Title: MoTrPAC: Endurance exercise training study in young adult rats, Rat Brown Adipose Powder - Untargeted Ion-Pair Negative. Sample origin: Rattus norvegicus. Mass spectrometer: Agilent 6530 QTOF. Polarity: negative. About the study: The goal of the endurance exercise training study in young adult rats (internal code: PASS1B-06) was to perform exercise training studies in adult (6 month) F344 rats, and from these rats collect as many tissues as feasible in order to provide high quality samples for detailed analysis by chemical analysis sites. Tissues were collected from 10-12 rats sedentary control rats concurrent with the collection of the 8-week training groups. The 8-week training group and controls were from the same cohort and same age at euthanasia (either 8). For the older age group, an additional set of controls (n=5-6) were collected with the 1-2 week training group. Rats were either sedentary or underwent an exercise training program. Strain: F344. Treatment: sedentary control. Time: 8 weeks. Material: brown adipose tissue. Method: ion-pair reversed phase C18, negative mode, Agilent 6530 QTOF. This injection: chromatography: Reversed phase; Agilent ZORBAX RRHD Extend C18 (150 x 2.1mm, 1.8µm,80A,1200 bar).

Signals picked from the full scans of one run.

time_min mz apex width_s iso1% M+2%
3.62 383.014 2.6e3 10 - -
3.62 465.017 2.5e3 7 - -
3.62 334.977 2.3e3 38 - -
3.64 443.035 5.1e3 9 19 46
3.64 347.946 3.1e3 14 - -
3.64 440.027 2.4e3 8 - -
3.69 436.108 3.6e3 5 - -
3.70 337.063 5.0e3 11 - -
3.72 346.011 6.7e3 10 35 -
3.72 515.047 5.3e3 9 - -
3.72 316.085 4.4e3 8 21 -
3.72 371.001 4.1e3 11 - -
3.72 351.016 3.4e3 9 - -
3.72 102.056 2.7e3 10 - -
3.74 132.924 5.0e3 7 - -
3.74 201.982 4.3e3 5 - -
3.74 115.921 3.6e3 6 - -
3.74 516.048 2.9e3 9 24 -
3.74 100.934 2.8e3 7 - -
3.74 500.081 2.7e3 10 - -
3.74 320.098 2.6e3 7 - -
3.75 349.019 8.7e3 9 - -
3.75 215.961 7.9e3 6 16 -
3.75 478.101 2.3e3 8 - -
3.77 227.961 3.5e3 6 - -
3.77 678.064 2.4e3 8 29 -
3.79 540.036 2.5e3 10 - -
3.79 700.046 2.2e3 9 47 -
3.79 214.989 2.1e3 6 - -
3.80 353.029 5.8e3 11 - -
3.80 414.127 4.6e3 11 - -
3.80 522.064 3.3e3 10 - -
3.80 168.028 3.2e3 13 - -
3.82 366.999 3.3e3 19 - -
3.82 258.980 2.4e3 10 - -
3.82 261.987 2.3e3 5 - -
3.84 436.108 4.2e3 6 15 -
3.85 99.926 5.2e3 11 - -
3.85 535.154 2.3e3 6 - -
3.87 349.076 3.5e3 6 - -
